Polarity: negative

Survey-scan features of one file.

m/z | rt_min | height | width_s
129.020 | 8.61 | 6.2e6 | 13
128.036 | 8.61 | 1.4e6 | 24
210.983 | 8.61 | 8.7e5 | 19
145.063 | 8.63 | 1.6e6 | 7
118.051 | 8.63 | 5.8e5 | 13
275.041 | 8.65 | 6.8e5 | 34
135.071 | 8.68 | 7.5e5 | 7
163.074 | 8.68 | 7.1e5 | 16
135.025 | 8.70 | 1.2e6 | 9
313.024 | 8.73 | 1.4e6 | 10
130.051 | 8.73 | 1.3e6 | 12
134.989 | 8.73 | 7.2e5 | 13
327.058 | 8.75 | 1.4e6 | 13
99.009 | 8.75 | 1.9e6 | 6
201.052 | 8.75 | 6.5e5 | 13
318.097 | 8.75 | 5.8e5 | 11
171.007 | 8.78 | 6.8e5 | 13
96.970 | 8.80 | 2.5e6 | 24
439.149 | 8.82 | 6.1e5 | 13
309.064 | 8.85 | 7.9e6 | 13
195.051 | 8.85 | 2.9e6 | 15
308.068 | 8.85 | 1.9e6 | 12
165.041 | 8.88 | 1.6e7 | 16
94.981 | 8.88 | 2.1e6 | 18
339.075 | 8.90 | 2.2e6 | 12
311.062 | 8.90 | 8.4e5 | 13
71.014 | 8.90 | 7.7e5 | 6
365.054 | 8.93 | 8.2e5 | 15
136.034 | 8.95 | 1.4e6 | 10
145.009 | 8.95 | 6.9e5 | 9
265.057 | 8.98 | 7.4e5 | 18
353.054 | 9.00 | 1.3e6 | 37
99.009 | 9.00 | 2.0e6 | 13
383.048 | 9.00 | 5.7e5 | 18
226.997 | 9.05 | 7.4e6 | 37
89.025 | 9.05 | 1.3e6 | 66
319.049 | 9.08 | 4.3e6 | 6
318.052 | 9.08 | 1.1e6 | 6
145.062 | 9.10 | 1.7e7 | 12
367.053 | 9.10 | 1.0e7 | 9
375.038 | 9.10 | 3.9e6 | 5
349.059 | 9.10 | 2.5e6 | 7
393.049 | 9.12 | 1.8e6 | 5
127.052 | 9.12 | 1.2e6 | 12
365.037 | 9.12 | 9.5e5 | 11
189.004 | 9.12 | 8.7e5 | 13
662.105 | 9.12 | 7.0e5 | 9
175.031 | 9.15 | 6.4e6 | 4
175.085 | 9.17 | 7.5e6 | 6
176.028 | 9.20 | 1.6e8 | 7
175.018 | 9.20 | 4.0e7 | 19
87.009 | 9.20 | 1.1e7 | 7
351.042 | 9.20 | 1.9e6 | 4
86.001 | 9.20 | 1.2e6 | 7
838.143 | 9.22 | 1.6e6 | 15
117.008 | 9.22 | 5.7e5 | 6
253.003 | 9.25 | 1.8e6 | 23
175.271 | 9.25 | 7.2e5 | 6
114.019 | 9.25 | 6.0e5 | 6
175.017 | 9.27 | 2.5e7 | 10
175.033 | 9.27 | 1.9e7 | 7
175.015 | 9.27 | 1.2e7 | 18
358.047 | 9.27 | 8.2e6 | 35
175.010 | 9.27 | 3.7e6 | 16
101.025 | 9.27 | 1.8e6 | 42
393.014 | 9.27 | 1.3e6 | 19
234.992 | 9.27 | 8.0e5 | 6
535.075 | 9.27 | 5.7e5 | 29
351.058 | 9.29 | 1.3e8 | 25
174.963 | 9.29 | 1.3e7 | 15
174.018 | 9.29 | 6.6e6 | 32
71.014 | 9.29 | 3.1e6 | 7
116.007 | 9.29 | 2.9e6 | 25
375.004 | 9.29 | 2.2e6 | 23
350.051 | 9.29 | 6.0e5 | 18
177.029 | 9.32 | 3.8e7 | 28
175.089 | 9.32 | 7.8e6 | 10
87.009 | 9.34 | 1.6e7 | 22
175.085 | 9.34 | 1.2e7 | 7
361.048 | 9.34 | 1.0e6 | 35
437.021 | 9.34 | 6.8e5 | 4
175.019 | 9.37 | 9.1e7 | 4
351.042 | 9.37 | 3.4e6 | 4
351.073 | 9.37 | 3.3e6 | 4
176.020 | 9.37 | 2.0e6 | 13
351.036 | 9.37 | 1.1e6 | 9
88.004 | 9.37 | 6.5e5 | 6
359.027 | 9.37 | 6.1e5 | 4
114.020 | 9.39 | 4.8e6 | 18
113.025 | 9.39 | 4.1e6 | 29
86.001 | 9.39 | 2.1e6 | 20
73.029 | 9.39 | 8.1e5 | 17
421.097 | 9.39 | 6.0e5 | 12
175.025 | 9.42 | 3.1e9 | 28
115.004 | 9.42 | 5.7e7 | 28
186.005 | 9.42 | 2.0e7 | 18
362.037 | 9.42 | 8.6e6 | 15
374.043 | 9.42 | 1.3e6 | 63
83.014 | 9.42 | 1.1e6 | 13
389.014 | 9.42 | 7.6e5 | 22
127.004 | 9.44 | 7.3e6 | 28
353.062 | 9.44 | 4.2e6 | 23
99.009 | 9.44 | 2.1e6 | 48
85.030 | 9.44 | 1.5e6 | 34
112.988 | 9.44 | 1.1e6 | 40
175.031 | 9.46 | 1.7e7 | 9
349.060 | 9.46 | 2.4e6 | 15
175.039 | 9.46 | 2.2e6 | 6
131.035 | 9.46 | 1.3e6 | 29
157.014 | 9.46 | 7.9e5 | 12
549.058 | 9.46 | 7.8e5 | 16
373.040 | 9.49 | 6.3e6 | 28
347.044 | 9.49 | 9.7e5 | 22
348.063 | 9.49 | 7.8e5 | 13
136.033 | 9.49 | 5.9e5 | 13
175.017 | 9.51 | 2.0e7 | 9
175.018 | 9.51 | 1.4e7 | 10
211.002 | 9.51 | 7.0e5 | 9
142.999 | 9.51 | 6.5e5 | 16
175.035 | 9.54 | 1.3e7 | 12
135.030 | 9.54 | 7.8e6 | 16
175.037 | 9.54 | 4.8e6 | 12
175.008 | 9.56 | 2.0e6 | 7
394.068 | 9.56 | 6.5e5 | 13
128.035 | 9.59 | 2.6e6 | 15
175.043 | 9.59 | 1.1e6 | 7
306.077 | 9.59 | 1.0e6 | 12
88.004 | 9.59 | 8.8e5 | 9
359.044 | 9.61 | 3.2e7 | 37
395.065 | 9.61 | 2.6e6 | 45
111.009 | 9.61 | 2.0e6 | 76
534.123 | 9.66 | 4.4e6 | 12
71.014 | 9.66 | 1.2e6 | 6
893.228 | 9.66 | 9.7e5 | 13
174.998 | 9.66 | 6.5e5 | 6
305.052 | 9.66 | 5.9e5 | 37
323.063 | 9.68 | 6.0e5 | 21
146.046 | 9.73 | 8.5e7 | 12
128.036 | 9.73 | 1.0e7 | 13
135.030 | 9.73 | 7.7e6 | 22
175.087 | 9.73 | 2.1e6 | 6
117.019 | 9.73 | 1.5e6 | 29
102.056 | 9.73 | 1.0e6 | 15
152.060 | 9.73 | 9.9e5 | 15
358.092 | 9.73 | 6.2e5 | 13
71.014 | 9.76 | 7.5e5 | 9
96.970 | 9.78 | 3.6e6 | 18
182.059 | 9.78 | 3.1e6 | 16
244.060 | 9.78 | 2.8e6 | 14
168.044 | 9.81 | 6.3e5 | 16
319.049 | 9.83 | 1.1e6 | 19
132.030 | 9.83 | 2.9e6 | 6
350.074 | 9.83 | 7.4e5 | 9
174.041 | 9.86 | 1.2e7 | 13
101.025 | 9.90 | 1.4e6 | 10
175.086 | 9.90 | 7.7e5 | 10
132.030 | 9.93 | 6.1e6 | 7
137.041 | 9.93 | 1.1e6 | 10
161.009 | 9.93 | 8.3e5 | 104
75.009 | 9.95 | 1.4e6 | 15
375.039 | 9.98 | 3.1e6 | 46
171.007 | 9.98 | 2.3e6 | 7
94.981 | 10.03 | 2.5e6 | 35
347.039 | 10.03 | 1.1e6 | 10
277.057 | 10.05 | 1.5e6 | 16
75.009 | 10.05 | 2.3e6 | 10
164.057 | 10.05 | 1.5e6 | 15
218.031 | 10.05 | 6.8e5 | 46
367.053 | 10.07 | 1.4e7 | 56
377.054 | 10.07 | 6.9e5 | 27
87.009 | 10.08 | 3.2e6 | 10
99.009 | 10.08 | 1.7e6 | 6
117.019 | 10.08 | 1.2e6 | 4
94.981 | 10.13 | 2.7e6 | 9
89.025 | 10.13 | 1.3e6 | 6
426.023 | 10.15 | 2.6e6 | 15
101.025 | 10.15 | 1.7e6 | 4
385.063 | 10.20 | 8.1e6 | 48
393.049 | 10.25 | 2.4e6 | 50
165.041 | 10.25 | 1.9e6 | 18
89.025 | 10.25 | 1.3e6 | 4
302.534 | 10.25 | 8.1e5 | 9
392.053 | 10.25 | 6.0e5 | 45
87.009 | 10.28 | 5.5e6 | 6
83.014 | 10.28 | 6.2e5 | 21
606.076 | 10.30 | 6.3e6 | 15
117.019 | 10.30 | 3.9e6 | 16
89.025 | 10.30 | 1.5e6 | 27
191.020 | 10.33 | 3.2e7 | 40
147.030 | 10.33 | 2.3e7 | 22
209.031 | 10.33 | 1.3e7 | 25
409.044 | 10.33 | 7.7e6 | 16
427.055 | 10.33 | 6.4e6 | 15
391.033 | 10.33 | 2.9e6 | 19
408.048 | 10.33 | 1.9e6 | 16
85.030 | 10.33 | 1.3e6 | 13
390.037 | 10.33 | 7.5e5 | 19
426.058 | 10.35 | 1.4e6 | 16
129.020 | 10.38 | 1.7e7 | 27
101.025 | 10.38 | 2.3e6 | 9
401.058 | 10.40 | 4.4e6 | 15
419.069 | 10.40 | 3.3e6 | 16
99.009 | 10.40 | 2.7e6 | 32
383.048 | 10.40 | 2.7e6 | 16
71.014 | 10.40 | 7.3e5 | 15
247.031 | 10.40 | 6.9e5 | 12
112.988 | 10.40 | 6.2e5 | 26
111.009 | 10.43 | 3.2e6 | 19
425.039 | 10.50 | 8.3e5 | 25
407.028 | 10.52 | 6.2e5 | 29
94.981 | 10.53 | 3.0e6 | 47
101.025 | 10.53 | 2.1e6 | 11
163.025 | 10.55 | 2.6e6 | 9
175.025 | 10.58 | 3.2e7 | 12
207.015 | 10.58 | 2.6e6 | 17
111.009 | 10.58 | 1.8e6 | 5
145.015 | 10.58 | 1.8e6 | 38
75.009 | 10.58 | 1.7e6 | 20
101.025 | 10.68 | 1.7e6 | 6
185.010 | 10.68 | 5.8e5 | 38
179.056 | 10.78 | 1.3e7 | 15
101.025 | 10.78 | 1.6e6 | 12
161.046 | 10.80 | 7.2e5 | 15
377.018 | 10.80 | 5.9e5 | 14
360.027 | 10.80 | 5.8e5 | 13
361.023 | 10.82 | 2.0e6 | 13
317.033 | 10.82 | 2.0e6 | 11
105.019 | 10.83 | 4.4e6 | 9
177.004 | 10.83 | 1.2e6 | 15
309.047 | 10.83 | 8.6e5 | 12
133.014 | 10.85 | 3.3e7 | 14
115.004 | 10.85 | 2.9e6 | 14
117.019 | 10.85 | 1.0e6 | 6
319.012 | 10.88 | 1.4e6 | 10
363.002 | 10.88 | 6.8e5 | 11
275.022 | 10.90 | 7.6e5 | 8
96.970 | 10.91 | 1.3e6 | 30
380.065 | 10.93 | 6.0e5 | 20
75.009 | 10.96 | 7.9e5 | 8
391.033 | 10.98 | 1.5e6 | 6
425.039 | 10.98 | 8.0e5 | 6
393.013 | 10.98 | 4.4e6 | 7
349.023 | 10.98 | 1.9e6 | 6
392.017 | 10.98 | 1.0e6 | 7
407.028 | 10.98 | 7.6e5 | 14
527.958 | 11.05 | 3.1e6 | 16
135.024 | 11.06 | 1.2e6 | 13
117.019 | 11.08 | 1.6e6 | 14
99.009 | 11.08 | 7.7e5 | 4
505.989 | 11.10 | 1.6e7 | 15
263.476 | 11.11 | 2.7e6 | 15
426.021 | 11.11 | 1.3e6 | 15
456.994 | 11.13 | 2.8e6 | 19
423.023 | 11.13 | 1.4e8 | 25
422.028 | 11.13 | 3.3e7 | 25
438.983 | 11.13 | 1.8e6 | 13
735.984 | 11.13 | 1.6e6 | 16
534.970 | 11.13 | 8.6e5 | 15
307.048 | 11.13 | 6.1e5 | 21
135.030 | 11.16 | 3.1e8 | 19
137.034 | 11.16 | 3.5e6 | 9
75.009 | 11.16 | 2.2e6 | 25
117.019 | 11.16 | 1.9e6 | 10
647.008 | 11.16 | 1.4e6 | 12
88.988 | 11.16 | 1.2e6 | 18
423.000 | 11.18 | 6.8e5 | 18
207.015 | 11.18 | 8.9e7 | 18
175.025 | 11.18 | 6.0e6 | 6
129.020 | 11.18 | 2.0e6 | 18
89.025 | 11.18 | 1.8e6 | 25
415.038 | 11.20 | 5.4e6 | 16
565.050 | 11.20 | 3.3e6 | 12
136.033 | 11.21 | 1.5e7 | 21
135.037 | 11.21 | 7.5e5 | 12
135.036 | 11.23 | 2.1e6 | 18
332.063 | 11.23 | 1.6e6 | 15
135.026 | 11.26 | 1.9e6 | 7
135.073 | 11.26 | 9.9e5 | 13
437.020 | 11.28 | 1.9e6 | 42
94.981 | 11.30 | 2.3e6 | 25
99.009 | 11.30 | 8.0e5 | 16
379.033 | 11.33 | 1.6e6 | 27
129.020 | 11.33 | 1.5e6 | 4
363.038 | 11.33 | 8.2e5 | 20
175.036 | 11.40 | 1.2e6 | 9
132.031 | 11.40 | 9.7e5 | 14
135.025 | 11.43 | 1.1e6 | 11
303.084 | 11.53 | 8.9e5 | 11
89.025 | 11.61 | 9.9e5 | 6
118.999 | 11.63 | 2.1e6 | 15
335.007 | 11.66 | 1.2e6 | 14
351.039 | 11.66 | 1.0e6 | 54
228.997 | 11.66 | 6.2e5 | 45
175.025 | 11.73 | 3.9e6 | 9
117.019 | 11.73 | 1.1e6 | 9
99.009 | 11.73 | 8.3e5 | 6
94.981 | 11.78 | 2.5e6 | 81
165.041 | 11.81 | 3.8e6 | 6
117.019 | 11.83 | 1.0e6 | 8
425.039 | 11.85 | 1.9e6 | 9
175.025 | 11.91 | 6.7e6 | 6
165.041 | 11.91 | 5.6e6 | 6
209.031 | 11.91 | 3.7e6 | 17
88.988 | 11.94 | 1.1e7 | 9
611.149 | 11.94 | 8.6e6 | 13
305.069 | 11.94 | 2.2e6 | 13
617.156 | 11.94 | 9.9e5 | 13
313.005 | 11.96 | 1.0e6 | 23
88.988 | 11.99 | 1.8e7 | 12
175.025 | 11.99 | 7.7e6 | 5
220.940 | 12.01 | 2.2e6 | 8
117.019 | 12.01 | 8.8e5 | 5
99.009 | 12.01 | 7.4e5 | 28
210.973 | 12.04 | 8.4e5 | 14
288.950 | 12.06 | 6.3e5 | 14
88.988 | 12.14 | 8.3e6 | 6
482.962 | 12.17 | 4.4e6 | 15
504.930 | 12.17 | 9.0e5 | 17
117.020 | 12.17 | 8.2e5 | 17
101.025 | 12.17 | 7.1e5 | 15
409.044 | 12.19 | 6.9e5 | 12
96.960 | 12.22 | 7.9e5 | 11
391.033 | 12.22 | 5.8e5 | 14
191.020 | 12.35 | 2.8e7 | 20
111.009 | 12.35 | 2.0e6 | 18
89.025 | 12.40 | 9.1e5 | 196
117.019 | 12.40 | 7.9e5 | 6
99.009 | 12.40 | 7.5e5 | 76
101.025 | 12.40 | 6.9e5 | 6
481.978 | 12.50 | 1.6e6 | 15
117.019 | 12.50 | 8.0e5 | 11
175.025 | 12.58 | 7.7e6 | 8
175.025 | 12.65 | 9.0e6 | 6
247.010 | 12.65 | 7.8e5 | 14
101.025 | 12.73 | 5.7e5 | 6
390.069 | 12.75 | 1.0e6 | 15
129.020 | 12.78 | 2.1e6 | 162
117.020 | 12.78 | 6.9e5 | 6
173.010 | 12.81 | 2.2e6 | 17
147.030 | 12.81 | 6.7e5 | 34
175.025 | 12.91 | 5.8e6 | 23
304.062 | 12.99 | 6.1e5 | 13
135.030 | 13.02 | 1.9e6 | 12
135.030 | 13.12 | 1.8e6 | 19
116.983 | 13.12 | 1.2e6 | 22
521.984 | 13.15 | 1.1e6 | 21
147.030 | 13.20 | 5.9e5 | 11
111.009 | 13.25 | 7.0e5 | 65
101.025 | 13.25 | 5.9e5 | 17
117.020 | 13.27 | 7.3e5 | 37
189.005 | 13.38 | 2.4e6 | 16
173.010 | 13.53 | 1.2e6 | 9
175.025 | 13.56 | 4.8e6 | 11
135.030 | 13.56 | 1.8e6 | 34
147.030 | 13.56 | 6.9e5 | 34
172.958 | 13.56 | 6.8e5 | 30
101.025 | 13.56 | 5.9e5 | 33
145.015 | 13.56 | 5.9e5 | 14
173.010 | 13.64 | 1.0e6 | 6
175.025 | 13.72 | 3.9e6 | 9
173.010 | 13.79 | 1.3e6 | 9
145.015 | 13.79 | 7.8e5 | 19
127.004 | 13.82 | 2.5e6 | 17
94.981 | 13.82 | 2.3e6 | 90
117.020 | 13.82 | 8.0e5 | 94
99.009 | 13.82 | 7.6e5 | 26
175.025 | 13.87 | 2.9e6 | 11
320.063 | 13.92 | 1.0e7 | 12
302.053 | 13.92 | 3.8e6 | 12
342.045 | 13.92 | 8.3e5 | 15
99.009 | 14.07 | 6.3e5 | 28
147.030 | 14.07 | 6.3e5 | 25
111.009 | 14.07 | 6.1e5 | 12
173.105 | 14.13 | 2.5e6 | 23
175.025 | 14.15 | 3.8e6 | 14
135.030 | 14.15 | 1.6e6 | 14
173.010 | 14.15 | 1.3e6 | 25
183.113 | 14.15 | 1.2e6 | 23
172.958 | 14.15 | 9.3e5 | 14
135.030 | 14.30 | 1.5e6 | 65
173.010 | 14.43 | 1.1e6 | 42
172.958 | 14.43 | 8.7e5 | 43
99.009 | 14.56 | 6.1e5 | 73
94.981 | 14.64 | 2.1e6 | 31
94.981 | 14.90 | 2.0e6 | 23
194.906 | 14.95 | 8.2e5 | 47
254.982 | 14.95 | 6.0e5 | 14
172.958 | 15.03 | 8.4e5 | 6
117.020 | 15.11 | 6.6e5 | 191
172.958 | 15.18 | 8.4e5 | 9
94.981 | 15.21 | 2.0e6 | 34
173.010 | 15.21 | 6.0e5 | 26
89.025 | 15.39 | 5.8e5 | 5
135.030 | 15.52 | 1.3e6 | 92
89.025 | 15.52 | 6.6e5 | 8
89.025 | 15.68 | 6.8e5 | 14
99.009 | 15.78 | 5.7e5 | 28
172.958 | 15.83 | 9.5e5 | 33
89.025 | 15.83 | 6.2e5 | 8
89.025 | 16.01 | 6.4e5 | 11
